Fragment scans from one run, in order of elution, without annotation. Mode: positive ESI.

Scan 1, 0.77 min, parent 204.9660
mz,intensity
132.0941,478
135.9712,743
136.9633,418
164.0228,94
165.0402,999
165.0566,640
187.0277,239
188.1209,743
204.9644,675

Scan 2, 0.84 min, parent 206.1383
mz,intensity
76.0757,32
85.0613,73
142.0688,77
145.9330,81
165.1196,77
170.1140,201
171.0776,20
188.1247,159
206.1352,999

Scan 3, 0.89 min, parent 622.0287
mz,intensity
229.9261,178
247.9311,149
255.0955,113
289.9474,115
351.9562,224
373.9547,74
391.9800,78
455.9927,82
540.0037,146
622.0290,999

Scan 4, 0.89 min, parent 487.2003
mz,intensity
252.0036,54
252.1012,89
253.0715,157
255.0928,999
256.0941,125
257.0963,153
319.0175,65
328.9244,72
425.9381,56
426.9337,78

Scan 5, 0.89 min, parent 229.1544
mz,intensity
129.9708,147
141.9573,160
163.9384,111
181.9496,181
187.9196,108
229.1542,999

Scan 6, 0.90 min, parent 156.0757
mz,intensity
113.0735,38
128.0398,170
156.0742,999

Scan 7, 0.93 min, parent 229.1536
mz,intensity
116.0706,108
166.0817,107
183.1484,92
185.1576,37
227.1080,62
229.1504,999

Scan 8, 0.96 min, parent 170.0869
mz,intensity
98.0574,55
105.0344,44
116.0708,73
135.0537,63
137.0475,42
142.0406,65
158.0940,52
165.0531,999
165.1081,57

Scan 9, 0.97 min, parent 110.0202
mz,intensity
98.9917,133
101.9377,525
108.0211,999
110.0192,540

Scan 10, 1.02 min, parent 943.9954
mz,intensity
257.1152,154
314.9865,83
340.1492,144
450.8126,196
479.9654,113
533.9958,146
826.1044,121
830.0474,90
834.4109,138
943.9910,999

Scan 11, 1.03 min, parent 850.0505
mz,intensity
302.9255,200
332.1080,283
451.9499,227
516.9247,246
543.9481,200
695.9952,192
788.9227,200
807.9942,999
809.0036,500
850.0622,521

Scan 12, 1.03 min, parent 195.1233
mz,intensity
121.0270,915
126.9701,614
138.0577,132
172.9744,867
176.9777,277
195.1268,999

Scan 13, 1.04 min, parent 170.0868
mz,intensity
116.0689,65
135.0415,68
153.9072,82
157.1096,46
158.0899,80
158.1174,84
160.1441,47
165.0547,999
166.0567,207
167.0615,76

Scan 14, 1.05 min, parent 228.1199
mz,intensity
116.0708,371
159.9649,149
163.9392,110
183.1114,606
183.1465,33
209.0806,165
225.1320,193
228.1163,999

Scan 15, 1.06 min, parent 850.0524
mz,intensity
205.0966,128
349.6501,217
356.1221,126
422.9327,163
451.9530,142
547.1487,137
676.0031,128
740.0833,150
808.0021,999
850.0495,274

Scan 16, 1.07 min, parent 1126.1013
mz,intensity
176.1207,91
188.0694,503
189.0720,186
205.0953,999
208.0925,151
634.8659,97
789.9954,106
852.7917,86
922.0143,504
923.0297,124

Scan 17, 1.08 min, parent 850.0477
mz,intensity
229.1310,119
259.0751,180
340.1872,132
566.8983,155
636.9332,155
655.9999,135
675.9845,171
808.0007,999
809.0186,165
850.0516,233

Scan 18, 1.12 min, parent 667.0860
mz,intensity
184.0071,132
227.0784,116
288.8937,113
289.0212,112
334.9355,137
537.0869,146
567.5460,186
622.0332,999
623.0342,299
625.0554,104

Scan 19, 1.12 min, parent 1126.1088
mz,intensity
188.0712,303
189.0724,76
205.0968,999
207.0981,64
208.1001,50
228.0883,44
249.0574,54
823.0971,48
922.0144,139
923.0234,89

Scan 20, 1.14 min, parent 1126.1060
mz,intensity
188.0712,375
189.0778,120
205.0742,108
205.0975,999
759.4086,93
790.0413,75
817.6279,86
922.0051,565
922.9984,268
1028.6310,83

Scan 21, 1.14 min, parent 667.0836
mz,intensity
229.1477,105
241.0290,138
248.9763,107
292.0908,107
436.9673,166
520.0215,114
622.0315,999
622.1739,118
623.0359,367
624.0381,107

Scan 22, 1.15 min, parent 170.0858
mz,intensity
95.9103,43
130.0939,73
135.0459,166
137.0528,106
150.9978,31
158.0952,119
165.0563,999
166.0571,85
166.8125,22

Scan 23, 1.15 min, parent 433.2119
mz,intensity
186.0883,171
188.0681,430
205.0978,999
227.0732,180
228.1184,913
229.1173,192
232.1236,110
248.0075,210
340.1007,112
361.0425,160

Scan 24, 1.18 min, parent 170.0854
mz,intensity
94.0580,33
112.0852,25
115.0830,37
116.0685,28
133.9237,38
151.1159,26
165.0546,999
165.0895,42
165.1557,27
166.0579,104

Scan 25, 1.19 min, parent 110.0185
mz,intensity
87.0032,999
88.0011,518
98.0124,969
110.0182,496

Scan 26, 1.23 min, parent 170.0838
mz,intensity
105.0321,178
130.0960,89
158.0974,50
165.0523,999
165.0742,161

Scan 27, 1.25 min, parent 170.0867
mz,intensity
106.0384,44
112.0839,58
115.0888,48
116.0727,43
117.0725,36
130.0923,45
158.0889,48
164.9659,38
165.0529,999
166.0564,151

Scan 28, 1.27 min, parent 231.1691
mz,intensity
85.0455,189
119.0895,142
126.0921,210
156.1137,52
184.1091,116
184.1447,239
185.1638,189
185.8280,103
213.1083,84
231.1659,999

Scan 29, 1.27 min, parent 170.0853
mz,intensity
105.0373,44
116.0685,55
130.0956,138
143.1155,73
146.9829,62
148.0237,74
158.0835,53
165.0548,999
166.0573,141

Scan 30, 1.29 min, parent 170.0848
mz,intensity
105.0317,42
116.0731,33
117.0789,35
130.0959,40
132.9481,32
158.0942,44
165.0553,999
166.0586,120

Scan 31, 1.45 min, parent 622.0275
mz,intensity
175.1107,70
205.0909,79
227.9273,110
329.9437,67
352.9418,83
394.9544,84
431.9976,75
455.9795,163
587.2276,75
622.0278,999

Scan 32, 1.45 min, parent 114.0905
mz,intensity
114.0905,999

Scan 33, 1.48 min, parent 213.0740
mz,intensity
121.0285,999

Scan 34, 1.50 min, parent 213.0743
mz,intensity
115.0345,255
121.0285,999

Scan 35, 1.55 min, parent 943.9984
mz,intensity
228.1202,181
536.0110,181
575.8424,233
689.0507,135
717.0817,214
796.7224,189
816.7562,200
828.5970,123
832.9385,184
943.9969,999

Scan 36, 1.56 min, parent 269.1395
mz,intensity
166.0836,137
176.0199,176
183.1082,246
187.1196,999
188.1187,128
189.9815,142
192.0602,161
229.1181,204
229.2258,154
269.1403,130

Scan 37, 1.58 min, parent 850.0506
mz,intensity
227.9307,202
236.9637,268
353.9260,190
498.8025,147
546.0447,180
563.9752,180
601.8183,159
635.9779,145
807.9984,999
808.9947,176

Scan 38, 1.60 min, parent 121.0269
mz,intensity
93.0317,143
121.0278,999

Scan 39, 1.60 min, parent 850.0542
mz,intensity
175.1074,131
299.9292,109
563.9800,227
608.9939,171
649.0222,115
655.9674,169
675.9907,107
781.1428,112
808.0018,999
808.9919,220

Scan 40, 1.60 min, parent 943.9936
mz,intensity
228.1219,214
255.0685,225
322.1345,203
559.9119,172
571.9857,203
727.2911,149
853.8084,152
862.0506,155
941.4364,231
943.9853,999

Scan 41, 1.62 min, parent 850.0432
mz,intensity
114.0542,213
273.0712,241
431.9473,282
523.9381,207
543.9759,259
634.1094,230
647.5181,220
808.0103,999
812.7385,213
850.0422,343

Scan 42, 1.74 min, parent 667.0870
mz,intensity
170.0413,113
229.1254,105
245.9330,81
261.1297,76
334.9305,81
477.9933,102
549.2202,70
622.0333,999
623.0237,353
665.3234,143

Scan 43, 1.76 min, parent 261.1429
mz,intensity
84.0410,84
130.0504,62
132.1011,240
133.0978,56
186.1295,94
195.9594,57
242.1232,61
244.1522,70
255.1889,53
261.1392,999

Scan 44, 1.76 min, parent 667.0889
mz,intensity
298.8883,109
415.9740,133
423.0516,84
469.8221,79
522.1301,93
534.7042,76
549.0437,149
620.8876,71
622.0269,999
623.0441,164

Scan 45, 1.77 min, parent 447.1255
mz,intensity
173.0907,90
176.0098,130
190.1030,102
229.1232,97
235.0557,999
236.0594,111
272.1630,141
300.1662,102
331.1741,85
388.1138,91

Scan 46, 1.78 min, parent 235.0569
mz,intensity
211.0217,82
232.0447,86
235.0551,999

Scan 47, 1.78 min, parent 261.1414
mz,intensity
121.0277,781
132.1019,858
159.0934,437
175.0917,952
198.1110,734
226.1145,999
241.9490,828
244.1167,453

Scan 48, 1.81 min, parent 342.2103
mz,intensity
129.1009,237
185.0849,72
196.1115,196
297.1519,230
305.0423,50
342.2092,999

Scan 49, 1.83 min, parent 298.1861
mz,intensity
130.0826,280
149.0142,131
181.0798,264
227.1728,193
239.2384,180
253.1255,999
256.1332,139
257.2487,193
298.1816,517

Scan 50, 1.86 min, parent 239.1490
mz,intensity
123.1156,367
133.0838,999
147.0640,439
151.1128,133
177.1101,546
195.1300,357
208.1072,454
216.9700,285

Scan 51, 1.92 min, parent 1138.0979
mz,intensity
144.0801,50
217.0962,999
218.0992,175
265.0673,26
789.9864,24
893.8723,23
921.3794,20
922.0119,244
922.0932,34
923.0181,70

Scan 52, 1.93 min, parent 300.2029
mz,intensity
86.0948,128
133.0914,136
217.0975,165
283.1702,999
283.2010,160
284.1778,113
298.2369,128
300.2037,41

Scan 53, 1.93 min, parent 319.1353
mz,intensity
134.0441,580
201.1113,553
203.1493,696
205.0985,999
207.1061,615
246.9893,874
261.0497,455
262.2087,633
303.1505,482
317.2093,526

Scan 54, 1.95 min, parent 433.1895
mz,intensity
144.0791,429
217.0999,999
218.1081,140
225.1407,94
228.1210,197
259.0875,120
263.0916,104
265.1111,97
274.1199,97
285.0767,99

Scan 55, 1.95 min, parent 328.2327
mz,intensity
89.0547,111
140.0679,164
190.0690,96
213.1671,117
263.1470,115
283.1747,999
284.1657,121
285.2686,100
297.1566,92
328.2344,477

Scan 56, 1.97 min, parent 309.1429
mz,intensity
101.0617,103
133.1056,127
173.1053,545
183.1126,106
217.0966,999
218.1106,310
282.1920,122
287.0457,132
293.1981,94
296.1872,152

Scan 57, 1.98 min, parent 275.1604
mz,intensity
112.0806,96
114.0697,119
129.0607,101
130.0486,201
205.0939,106
216.1655,136
240.1292,92
257.1457,999
258.1477,114
258.2108,36

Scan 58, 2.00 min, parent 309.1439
mz,intensity
117.0903,66
158.0909,61
159.0829,55
160.0923,66
173.1064,252
200.0853,51
217.0965,999
218.0967,133
235.0698,73
236.0653,56

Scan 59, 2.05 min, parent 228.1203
mz,intensity
121.0280,345
127.1474,108
213.0723,224
228.1192,999

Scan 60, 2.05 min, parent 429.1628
mz,intensity
144.0797,255
182.0480,114
196.1076,94
197.1061,105
217.0982,999
240.1208,95
290.0826,85
300.1722,96
374.2089,116
426.7135,87

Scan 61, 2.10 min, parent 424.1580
mz,intensity
84.0544,88
148.0814,72
211.1527,78
212.0891,800
213.0875,74
214.0819,79
235.0576,999
236.0616,152
262.1175,67
269.1490,85

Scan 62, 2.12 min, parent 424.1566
mz,intensity
113.0188,64
131.0709,64
212.0853,902
213.0867,92
235.0574,999
236.0645,137
237.0582,70
276.0901,159
362.2240,64
406.1775,66

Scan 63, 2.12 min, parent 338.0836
mz,intensity
96.0765,259
107.0851,282
121.0291,636
143.1203,337
149.0051,253
232.0457,999
241.0493,328
253.0622,241
273.1123,279
319.2779,340

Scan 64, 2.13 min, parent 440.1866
mz,intensity
158.1034,49
219.0354,44
226.0613,43
226.1045,119
228.1185,999
229.1203,156
229.1451,52
234.0719,43
339.6916,52
355.2180,44

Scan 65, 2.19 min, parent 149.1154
mz,intensity
91.0592,776
119.0825,981
130.0566,999
131.0059,624
131.1096,696
149.1114,732

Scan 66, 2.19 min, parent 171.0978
mz,intensity
116.0723,56
148.0109,81
152.1208,68
152.9647,39
166.0093,100
171.0964,999

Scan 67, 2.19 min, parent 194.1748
mz,intensity
100.9899,999

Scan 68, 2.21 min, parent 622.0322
mz,intensity
110.0659,68
190.9693,64
193.1222,69
243.1442,65
495.1487,75
540.0051,89
559.6485,63
606.5918,98
615.2724,116
622.0295,999

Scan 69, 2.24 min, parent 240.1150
mz,intensity
116.0710,70
135.0454,64
158.0918,141
159.1052,50
165.0530,999
166.0578,83
170.0988,13
187.1253,111
188.1267,33

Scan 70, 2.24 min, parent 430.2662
mz,intensity
156.0751,358
157.1148,318
188.0715,341
229.1172,413
246.1390,999
299.2263,323
394.9023,300
411.9883,404
423.8109,401
430.2701,427

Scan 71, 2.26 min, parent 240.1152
mz,intensity
112.0901,72
129.0626,64
139.0845,80
158.0919,69
165.0524,999
165.8746,75
166.0577,86
181.1906,84
187.1204,261
200.1105,122

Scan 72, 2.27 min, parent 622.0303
mz,intensity
133.0633,166
149.0927,109
176.0768,100
219.1409,119
245.9294,131
246.1536,110
289.1672,101
315.2002,115
540.0090,167
622.0318,999

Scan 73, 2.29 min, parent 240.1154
mz,intensity
84.0856,53
116.0696,66
135.0430,44
158.0926,96
165.0229,39
165.0538,999
166.0614,89
170.0909,86
187.1190,258
206.0793,36

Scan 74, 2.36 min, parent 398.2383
mz,intensity
88.0404,246
89.0557,271
138.0683,251
248.1497,634
258.0814,243
273.1533,262
310.1746,223
326.2144,592
354.2067,999
355.2102,899

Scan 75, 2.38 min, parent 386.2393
mz,intensity
124.0812,130
129.0531,120
131.0640,110
175.1048,138
177.1101,163
294.1855,127
341.1737,431
368.2287,167
384.2026,117
386.2356,999

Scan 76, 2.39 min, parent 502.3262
mz,intensity
103.0537,791
110.0567,843
136.0710,917
150.1058,836
195.1127,821
228.1207,991
244.1001,903
275.1436,829
315.1928,769
499.7382,999

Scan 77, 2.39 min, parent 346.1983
mz,intensity
132.1017,451
176.1215,463
187.1383,518
197.0931,500
229.1228,933
247.1216,446
264.1700,476
290.1630,463
327.1951,999
328.2122,530

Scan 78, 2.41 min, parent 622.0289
mz,intensity
117.0633,69
123.0810,68
153.0897,70
358.2561,64
382.2166,64
455.9821,117
540.0049,88
592.4991,127
620.3904,76
622.0269,999

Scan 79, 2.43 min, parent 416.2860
mz,intensity
133.0859,48
177.1128,47
185.1258,35
221.1336,37
239.1477,35
280.1493,35
371.2262,579
372.2340,54
398.2361,164
416.2855,999

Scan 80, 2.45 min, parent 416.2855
mz,intensity
133.0844,202
177.1142,99
304.1911,33
315.1744,33
327.1920,45
371.2220,338
372.2225,39
373.2336,34
398.2367,61
416.2859,999

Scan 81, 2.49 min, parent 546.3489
mz,intensity
157.1006,181
158.0982,174
263.1884,121
408.2055,157
471.8737,167
472.2399,125
508.7581,123
544.1545,136
544.7952,129
546.3509,999

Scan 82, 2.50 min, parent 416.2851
mz,intensity
120.0785,40
177.1132,39
195.1199,43
207.1163,35
221.1330,32
371.2245,328
372.2297,103
398.2403,222
399.2447,46
416.2854,999

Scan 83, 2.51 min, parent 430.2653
mz,intensity
133.0842,60
160.0779,74
191.0894,94
218.1425,54
225.0279,59
235.1187,54
268.1087,81
385.2065,259
412.2609,60
430.2680,999

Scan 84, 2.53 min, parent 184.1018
mz,intensity
116.0699,136
130.0961,29
135.0435,60
136.0472,20
141.9565,33
151.0380,517
152.0400,75
158.0906,68
175.1182,999
176.1210,103

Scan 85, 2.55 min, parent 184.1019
mz,intensity
105.0344,44
116.0695,105
130.0862,39
135.0405,151
143.9501,42
151.0384,462
158.0932,160
159.9696,38
175.1170,999
176.1188,81

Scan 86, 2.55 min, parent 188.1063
mz,intensity
107.9476,176
114.9714,180
124.9659,50
131.0490,212
132.0509,205
171.0972,220
172.0406,176
188.1066,999

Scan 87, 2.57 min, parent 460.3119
mz,intensity
133.0831,134
175.0994,28
209.1256,33
218.1345,30
415.2547,227
416.2581,108
417.2581,33
442.2609,78
457.2845,46
460.3097,999

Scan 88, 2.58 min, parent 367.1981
mz,intensity
83.0078,182
147.1141,186
175.1179,999
176.1013,186
197.1307,186
278.1957,171
292.0476,169
341.0471,201
365.1561,186
367.1971,459

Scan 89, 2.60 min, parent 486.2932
mz,intensity
118.0928,134
160.0941,179
204.1153,199
248.1502,412
292.1794,200
336.1982,388
369.7438,161
380.2259,204
442.2623,208
486.2885,999

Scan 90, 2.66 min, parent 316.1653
mz,intensity
86.0962,79
144.0798,999
145.0882,133
155.0690,101
171.0958,82
182.0581,76
185.1279,128
299.1300,149
300.1277,76
316.1664,471

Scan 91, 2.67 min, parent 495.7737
mz,intensity
201.1236,470
241.1405,994
297.1339,470
393.7027,509
394.7387,456
423.1658,466
441.2571,475
443.2504,606
457.2163,582
475.2376,999

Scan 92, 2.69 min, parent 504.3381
mz,intensity
89.0577,31
133.0836,58
177.1099,65
178.1091,22
228.1188,23
327.2133,24
459.2802,278
460.2856,64
487.2942,20
504.3371,999

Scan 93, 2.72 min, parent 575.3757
mz,intensity
204.1231,170
248.1483,287
264.1851,126
292.1742,320
336.2026,269
424.2529,96
530.3133,999
531.3209,241
532.3231,96
560.3378,89

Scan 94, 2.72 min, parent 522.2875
mz,intensity
86.0965,277
215.1423,136
256.1971,138
466.9358,157
469.2328,142
514.6984,140
518.2644,142
519.3142,353
520.3226,139
522.2844,999

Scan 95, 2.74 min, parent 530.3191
mz,intensity
264.1727,203
292.1725,513
326.2243,196
336.2048,754
337.1783,167
352.2356,203
370.1016,170
395.0451,165
513.7297,191
530.3196,999

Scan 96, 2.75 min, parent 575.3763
mz,intensity
86.1065,299
118.0798,276
243.0495,264
336.1998,999
512.2992,289
516.7679,309
530.3071,669
531.3086,287
553.5256,297
573.2994,588

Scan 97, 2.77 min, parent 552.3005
mz,intensity
110.0673,337
133.0582,273
324.1253,298
495.9650,287
500.3215,359
504.3061,276
535.7752,433
549.3705,999
550.3661,566
552.2971,616

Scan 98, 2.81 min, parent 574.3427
mz,intensity
160.0957,114
248.1441,216
292.1760,239
293.1761,182
296.1238,108
336.2004,716
337.2096,151
380.2271,389
469.9113,201
574.3417,999

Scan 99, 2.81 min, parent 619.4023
mz,intensity
248.1462,216
269.9396,81
292.1707,165
336.2001,175
424.2506,101
574.3411,999
575.3416,280
604.3455,117
605.3499,87
616.7864,94

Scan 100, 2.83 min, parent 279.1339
mz,intensity
106.0466,136
115.0850,267
159.0891,52
165.0556,999
208.1411,122
222.1073,204
225.0968,193
261.1341,186
279.1324,576

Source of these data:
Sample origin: Homo sapiens
Instrument: maXis
Preparation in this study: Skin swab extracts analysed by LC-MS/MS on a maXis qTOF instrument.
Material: skin swab extract
Dataset: skin swabs
Accession: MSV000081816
